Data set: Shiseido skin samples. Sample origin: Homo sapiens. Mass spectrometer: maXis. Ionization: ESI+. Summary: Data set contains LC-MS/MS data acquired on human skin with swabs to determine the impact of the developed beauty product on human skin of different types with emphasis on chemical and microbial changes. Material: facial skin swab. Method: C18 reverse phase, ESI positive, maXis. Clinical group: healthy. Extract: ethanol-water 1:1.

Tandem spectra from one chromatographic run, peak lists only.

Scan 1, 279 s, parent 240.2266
90.055 106
121.096 64
175.099 67
183.171 160
240.230 999

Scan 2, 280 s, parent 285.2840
183.183 64
240.232 999
241.232 126
285.287 931

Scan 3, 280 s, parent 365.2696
126.053 990
156.075 586
167.050 740
171.115 758
177.057 878
185.034 999
189.143 603
204.099 714
243.052 740
250.862 577
251.077 637
279.111 586
307.274 852
325.052 637

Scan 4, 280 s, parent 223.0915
149.023 562
150.026 82
177.053 999
178.058 102
223.093 41

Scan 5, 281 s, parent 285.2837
183.169 37
240.231 999
241.232 105
245.074 46

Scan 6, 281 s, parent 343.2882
115.086 32
190.117 33
205.072 33
210.996 39
240.231 999
241.232 86
251.020 30
297.165 31
315.941 30

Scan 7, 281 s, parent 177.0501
146.959 126
149.024 999
150.028 153
157.016 162
159.971 88
167.032 158
177.048 36

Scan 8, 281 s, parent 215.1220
97.991 118
105.054 999
106.057 84
123.064 184
215.126 258

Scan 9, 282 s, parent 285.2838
95.084 50
97.098 35
222.924 43
240.231 999
241.237 162
245.093 49
268.895 31

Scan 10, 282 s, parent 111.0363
90.527 207
91.027 105
98.513 212
99.010 33
99.530 999
99.665 56
101.298 31
108.534 215

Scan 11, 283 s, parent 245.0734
133.976 100
143.102 44
153.129 56
179.054 77
245.076 999

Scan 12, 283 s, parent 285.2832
134.086 81
165.162 50
183.173 73
203.123 91
213.052 78
231.089 94
240.230 999
241.236 329
249.137 74
253.920 106
257.037 56

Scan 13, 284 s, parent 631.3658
103.073 97
117.091 46
133.086 153
147.101 104
158.088 39
175.130 57
177.109 44
235.151 60
327.199 44
484.794 43
615.615 57
628.900 181
629.391 55
631.375 999

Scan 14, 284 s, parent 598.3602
103.075 999
117.090 821
147.105 340
161.117 300
165.098 257
186.981 155
194.122 219
195.108 228
202.111 188
220.092 183
312.184 214
429.316 229
532.853 178
565.336 157

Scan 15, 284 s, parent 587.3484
103.074 160
147.100 101
177.115 79
237.139 70
238.147 81
258.863 62
404.853 61
483.017 68
584.361 73
584.864 133
585.319 62
585.371 97
585.593 81
587.343 999

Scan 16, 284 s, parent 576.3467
89.060 387
103.077 999
104.077 412
140.067 368
162.127 419
191.126 328
327.208 365
328.196 339
429.264 405
463.232 317
470.112 354
520.250 376
571.610 441
573.316 335

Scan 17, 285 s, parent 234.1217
92.076 811
131.002 389
187.014 543
203.998 349
205.113 999
207.054 590
208.060 503
217.103 557
222.012 838
223.130 235
225.113 945
226.752 563
228.965 456
232.121 932

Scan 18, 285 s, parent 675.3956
103.074 120
124.073 66
133.088 146
147.100 65
161.118 135
263.154 63
480.530 84
500.294 72
521.780 82
541.611 66
628.002 64
672.925 107
673.426 83
675.404 999

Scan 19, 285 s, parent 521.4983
89.059 360
103.075 999
133.086 304
147.105 472
177.111 463
191.018 287
210.138 293
233.128 318
254.874 368
371.723 285
477.287 346
498.501 480
507.489 324
507.996 834

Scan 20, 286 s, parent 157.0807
115.967 213
120.977 43
137.970 237
138.987 157
157.085 999

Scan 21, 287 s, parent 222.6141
111.013 66
149.023 999
163.903 121
177.054 709
177.078 264
181.012 257
195.118 371

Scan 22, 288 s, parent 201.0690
123.968 268
141.958 140
156.969 199
159.972 248
174.967 179
178.975 40
201.071 999

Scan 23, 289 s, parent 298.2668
83.048 81
101.030 77
197.250 57
240.220 74
250.247 92
251.263 70
260.239 162
263.257 78
279.234 76
280.261 999
281.242 57
281.265 86
282.270 80
290.899 53

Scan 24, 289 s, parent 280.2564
184.942 283
197.186 265
200.951 412
209.001 250
219.059 391
223.900 277
248.239 355
250.251 572
260.915 373
260.938 421
263.234 250
263.902 283
270.911 259
278.242 999

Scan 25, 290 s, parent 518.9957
103.076 999
134.093 267
177.113 303
253.172 226
305.382 265
319.187 235
342.821 233
484.296 221
498.481 481
507.998 297
508.510 219
516.501 294
516.996 344
517.296 255

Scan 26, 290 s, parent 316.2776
197.188 69
214.216 37
250.250 169
278.247 63
280.262 999
281.264 181
298.272 240
299.275 41

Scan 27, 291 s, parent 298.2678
214.214 204
236.253 183
250.254 154
250.903 266
272.145 186
273.325 172
278.249 199
279.228 305
280.260 999
281.247 176
283.164 197
289.123 321
289.900 154
296.266 300

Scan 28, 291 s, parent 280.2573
95.096 637
97.101 481
195.913 100
206.023 525
215.920 506
217.258 119
238.110 999
246.878 312
250.259 331
251.250 318
263.243 512
269.913 318
278.217 412
278.244 506

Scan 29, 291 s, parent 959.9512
306.202 147
389.839 174
524.836 161
600.050 159
626.097 155
671.860 147
686.347 159
710.374 222
712.613 151
747.021 209
801.010 138
846.629 163
896.487 193
959.963 999

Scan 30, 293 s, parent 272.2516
224.237 42
237.216 48
254.246 999
255.250 195

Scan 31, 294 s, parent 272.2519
201.088 33
224.234 63
229.031 30
254.246 999
254.291 77
255.247 216
256.251 38
261.949 30

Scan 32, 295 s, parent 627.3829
103.075 999
104.077 356
117.092 656
131.105 401
177.108 862
180.103 372
194.121 369
221.138 379
278.123 385
295.193 401
329.883 401
585.135 428
606.400 343
624.365 558

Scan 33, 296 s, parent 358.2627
97.103 44
102.057 107
109.105 64
113.071 269
116.072 44
159.074 372
183.173 172
200.207 60
232.891 51
254.245 132
297.242 54
341.241 999
342.242 281
356.292 56

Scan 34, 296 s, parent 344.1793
96.082 285
97.104 235
115.085 549
132.997 225
133.062 199
137.025 196
162.018 530
163.102 240
285.214 230
288.849 240
319.180 204
325.280 884
326.267 192
344.183 999

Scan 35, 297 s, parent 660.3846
127.076 127
133.090 158
133.974 140
147.104 145
198.112 152
217.145 128
256.961 131
435.331 134
450.193 221
497.315 134
530.723 132
560.479 152
658.425 154
660.393 999

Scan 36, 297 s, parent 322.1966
140.037 999
142.033 457
212.891 156
215.924 168
252.002 110
263.079 133
274.188 181
277.096 120
290.898 183
298.907 111
300.901 115
302.913 132
308.907 144
316.841 116

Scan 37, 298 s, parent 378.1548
106.952 693
110.077 999
156.073 431
166.088 768
187.023 443
203.795 581
220.042 531
272.878 662
284.864 812
286.856 450
305.302 575
327.840 450
360.147 743
362.869 437

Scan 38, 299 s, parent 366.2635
110.073 615
111.111 329
156.071 508
157.079 277
229.193 237
238.874 321
246.231 234
291.136 297
306.908 286
332.229 283
341.898 263
348.250 999
351.149 401
356.948 344

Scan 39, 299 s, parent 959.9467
501.311 512
512.801 537
540.850 504
560.749 781
588.782 680
598.420 999
601.865 462
642.832 588
658.086 571
698.440 613
757.679 622
807.113 781
807.719 949
894.009 462

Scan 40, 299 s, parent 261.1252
197.074 65
202.103 74
211.896 16
220.116 68
221.073 82
232.953 49
235.945 92
241.948 63
243.104 60
250.041 55
250.905 61
261.129 999

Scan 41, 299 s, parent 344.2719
85.027 230
115.086 196
183.177 92
202.105 158
208.067 92
222.877 118
240.222 82
289.910 113
297.161 75
308.916 79
325.389 97
335.866 88
342.183 86
344.276 999

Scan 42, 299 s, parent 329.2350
93.072 86
111.124 128
123.114 150
262.250 81
264.275 205
275.884 128
283.913 102
292.259 87
293.321 113
294.277 999
300.114 145
312.289 136
312.926 201
313.286 89

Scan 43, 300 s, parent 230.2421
146.018 822
201.919 999
206.977 718

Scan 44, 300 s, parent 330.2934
109.099 63
199.219 46
228.241 47
249.255 44
258.867 41
262.249 96
264.267 178
276.274 49
277.264 65
294.279 999
295.286 92
312.284 108
313.293 114
330.294 282

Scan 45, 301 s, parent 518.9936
89.076 263
154.934 239
167.094 235
168.130 213
181.089 256
365.927 237
404.479 250
423.480 250
454.806 211
492.998 215
498.499 528
507.494 999
508.026 310
518.997 230

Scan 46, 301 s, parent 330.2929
136.075 47
171.016 47
178.102 41
211.207 45
264.271 114
265.246 42
277.339 49
292.267 37
294.279 999
295.283 138
296.282 62
311.197 71
312.196 68
312.290 214

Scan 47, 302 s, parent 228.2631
191.936 18
199.025 24
206.980 17
208.963 19
228.267 999

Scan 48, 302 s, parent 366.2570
202.947 621
204.174 494
210.110 452
229.191 335
232.090 611
290.899 340
329.192 420
331.160 345
332.895 351
348.253 999
349.226 452
349.255 786
353.202 638
364.706 606

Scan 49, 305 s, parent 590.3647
87.042 320
89.063 301
103.074 999
117.090 448
118.094 266
133.081 210
147.101 462
161.117 425
175.134 197
177.109 430
191.129 245
417.242 222
588.320 315
588.827 314

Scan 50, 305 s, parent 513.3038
87.044 240
103.074 881
104.080 262
117.090 767
147.100 999
161.116 685
177.111 411
191.127 342
194.123 257
216.134 239
505.289 257
510.307 714
510.840 632
511.340 239

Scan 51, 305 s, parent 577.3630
103.074 998
117.091 999
133.086 553
134.091 295
147.103 549
148.103 264
177.108 232
199.090 266
205.144 488
236.177 239
417.482 234
463.279 282
544.300 272
574.391 262

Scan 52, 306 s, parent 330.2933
125.060 68
227.044 66
228.234 125
263.298 56
264.267 105
274.247 155
276.266 130
282.272 65
294.279 999
295.277 210
299.165 58
308.905 59
312.288 190
330.297 243

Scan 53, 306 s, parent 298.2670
95.086 51
147.118 77
149.136 68
208.926 42
209.184 45
213.923 51
221.187 48
239.229 43
262.252 142
277.911 36
279.221 63
280.261 999
281.263 344
282.269 45

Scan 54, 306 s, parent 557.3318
103.074 698
117.091 787
131.104 321
161.118 722
191.127 594
206.149 360
238.155 350
333.813 303
345.800 365
357.229 313
497.313 301
554.329 967
554.831 481
555.351 999

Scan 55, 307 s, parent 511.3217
103.074 999
117.091 452
133.081 260
147.104 457
161.116 375
176.140 242
224.129 399
255.168 259
268.150 262
345.181 276
424.772 236
498.503 425
507.493 358
507.998 343

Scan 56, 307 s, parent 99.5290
79.017 739
82.008 289
91.028 487
97.029 999

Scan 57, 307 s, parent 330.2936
211.203 252
242.089 193
242.903 193
245.869 245
247.868 219
257.246 230
264.259 342
294.279 999
295.280 267
310.921 164
312.291 408
313.176 254
317.157 193
328.264 177

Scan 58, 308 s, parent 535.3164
103.073 812
117.089 999
131.106 613
174.975 371
243.124 481
291.862 396
307.351 378
363.851 488
467.820 389
491.990 426
509.510 591
532.308 565
532.787 386
532.849 617

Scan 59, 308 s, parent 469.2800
103.068 116
147.107 131
177.142 146
193.118 89
214.113 120
216.135 146
225.891 95
239.099 94
382.850 123
466.273 95
466.780 159
466.863 112
467.267 276
469.285 999

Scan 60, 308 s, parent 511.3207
103.075 752
117.091 999
131.102 476
133.084 631
147.100 422
161.120 330
207.056 323
241.133 273
305.834 290
339.973 292
433.473 316
467.651 339
498.489 278
507.489 629

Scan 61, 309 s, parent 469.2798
131.116 122
133.087 199
147.065 139
161.135 154
177.108 176
216.133 150
332.846 131
405.350 161
417.248 160
419.485 138
419.843 199
451.024 132
466.780 343
469.285 999

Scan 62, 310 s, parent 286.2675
153.127 36
197.190 69
197.220 46
268.262 999
269.265 163

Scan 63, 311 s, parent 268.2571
95.085 370
127.988 553
167.139 547
169.049 740
179.108 406
195.129 488
218.016 635
227.076 617
233.156 370
236.084 400
238.252 999
250.010 758
250.254 364
250.939 441

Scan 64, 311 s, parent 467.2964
113.037 977
117.087 727
147.102 727
199.035 867
224.129 691
249.164 874
261.145 896
322.872 705
367.191 808
374.825 999
376.373 646
378.839 646
434.181 889
464.764 639

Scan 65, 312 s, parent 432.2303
119.085 999
120.088 244
129.052 103
135.081 363
227.089 66
278.098 76
281.138 274
295.114 88
300.109 165
367.148 126
367.655 109
415.214 673
416.215 451
417.209 104

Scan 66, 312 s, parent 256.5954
107.087 671
119.082 343
135.078 999
144.037 355
160.043 621
169.052 355
178.057 679
214.068 252
236.087 535
237.091 227
239.154 232
245.092 964
253.097 232
254.093 705

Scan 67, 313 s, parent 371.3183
268.262 999
269.264 219

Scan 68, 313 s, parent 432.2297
87.086 335
119.084 999
133.083 489
177.113 298
197.152 304
212.041 342
224.131 315
257.032 284
295.124 421
326.914 304
341.215 308
369.185 462
405.210 294
415.213 678

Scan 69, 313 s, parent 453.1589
117.093 710
133.085 477
148.049 177
161.115 219
174.070 177
177.109 183
187.110 190
221.064 174
275.147 179
285.153 253
344.676 193
349.292 169
352.875 176
453.165 999

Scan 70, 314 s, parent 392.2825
110.072 168
126.053 42
156.075 509
156.120 43
183.123 45
200.116 50
213.009 43
265.097 42
296.148 46
299.900 56
338.374 44
367.348 49
374.283 42
392.288 999

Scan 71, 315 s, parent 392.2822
95.060 171
110.070 267
123.090 132
156.076 999
157.080 338
168.040 149
207.100 156
222.931 251
285.242 172
290.247 366
308.873 186
335.304 514
374.274 155
390.319 128

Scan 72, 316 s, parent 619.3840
89.060 338
103.075 923
104.079 199
117.089 999
129.089 190
131.105 235
133.084 548
147.099 598
161.119 285
177.115 178
191.126 418
235.155 212
617.341 169
617.853 196

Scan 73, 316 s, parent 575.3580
89.058 209
103.075 999
117.091 907
131.103 104
133.084 409
147.100 458
161.117 224
175.095 86
177.111 263
191.128 257
205.139 122
219.163 116
357.212 90
573.307 121

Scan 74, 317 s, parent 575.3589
89.059 189
103.075 864
117.091 999
133.083 177
147.100 742
161.116 292
175.133 382
177.111 360
191.126 282
235.153 202
245.148 212
263.161 186
285.164 170
381.840 165

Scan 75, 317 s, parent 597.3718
87.080 176
89.061 252
103.076 929
117.091 999
131.105 236
133.088 184
147.098 463
161.117 426
267.171 215
282.688 153
475.279 184
564.346 252
593.353 162
595.333 271

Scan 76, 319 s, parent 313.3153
107.085 58
149.094 78
207.902 70
211.196 70
215.934 66
268.261 582
269.264 174
277.218 59
279.883 69
294.916 63
300.041 59
300.903 63
305.138 55
313.319 999

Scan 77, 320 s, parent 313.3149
137.134 75
139.054 104
207.067 78
233.895 111
235.068 72
254.882 120
260.891 99
268.262 999
269.153 111
269.264 124
269.280 101
272.873 76
288.904 111
311.232 74

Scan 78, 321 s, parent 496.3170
87.046 671
103.077 969
117.091 923
133.085 660
147.101 835
161.120 820
177.109 999
187.115 648
239.156 553
247.084 523
249.158 523
343.209 523
429.340 587
436.352 557

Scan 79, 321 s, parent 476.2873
103.076 93
117.091 176
171.106 70
179.009 63
191.127 91
219.163 88
293.859 63
380.375 76
436.809 72
449.277 74
458.164 68
473.287 82
473.825 89
476.293 999

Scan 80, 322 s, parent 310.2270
99.114 640
163.111 844
184.978 388
199.092 359
245.056 563
247.199 805
249.041 854
249.116 970
281.117 592
291.266 504
299.893 999
308.292 786

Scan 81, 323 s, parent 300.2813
95.077 46
176.084 83
194.901 68
211.203 54
246.871 50
252.266 137
253.046 44
264.291 46
266.250 43
281.205 47
282.278 999
283.174 71
283.280 118
284.235 47

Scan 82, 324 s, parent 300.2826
165.167 78
181.120 52
184.198 69
194.907 75
202.165 107
220.930 77
242.935 141
248.166 99
253.257 64
280.911 86
282.281 999
283.282 95
284.223 56
298.275 56

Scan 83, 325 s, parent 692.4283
89.058 497
103.074 999
117.090 996
133.084 313
147.102 785
177.108 324
191.124 201
223.154 267
235.146 256
279.113 238
293.188 233
311.202 387
389.198 245
510.492 206

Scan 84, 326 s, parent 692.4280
103.075 999
117.089 402
131.106 247
133.088 438
161.115 230
165.121 196
191.123 253
203.169 196
206.145 283
235.147 254
281.193 212
315.178 191
690.402 366
690.902 214

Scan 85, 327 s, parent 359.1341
128.072 70
136.919 149
154.938 63
172.941 180
190.951 76
192.946 63
200.089 80
225.151 71
323.112 97
329.881 65
341.129 999
341.174 94
342.135 62
343.139 99

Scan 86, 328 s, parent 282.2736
107.083 402
125.094 530
130.843 456
131.096 282
139.109 114
202.949 651
211.965 604
251.899 671
252.264 999
253.909 999
270.952 651

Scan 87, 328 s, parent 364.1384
85.101 372
130.929 376
136.919 882
158.927 331
189.128 399
190.952 999
192.882 372
210.897 439
264.922 466
341.122 430
342.138 358
345.115 340
359.138 717
364.142 340

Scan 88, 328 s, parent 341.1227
109.100 325
136.919 531
143.071 322
170.114 335
183.084 335
190.948 486
208.957 303
259.240 296
261.934 293
290.169 348
305.113 506
323.119 957
330.859 303
339.249 999

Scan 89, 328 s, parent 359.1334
172.947 93
190.950 198
208.967 136
239.940 89
253.921 91
304.229 77
305.107 97
323.131 77
325.112 77
341.130 999
342.128 194
343.121 85
343.368 94
357.281 80

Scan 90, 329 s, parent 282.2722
95.124 324
209.112 600
212.917 609
214.926 743
228.894 942
239.146 780
241.937 999
245.235 619
252.267 638
260.908 809
263.226 647
265.127 961

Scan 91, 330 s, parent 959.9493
414.270 703
422.919 669
470.325 660
522.734 999
578.832 703
609.950 838
659.020 711
742.807 872
836.633 678
838.353 678
864.757 728
895.345 880
911.220 652
957.978 728
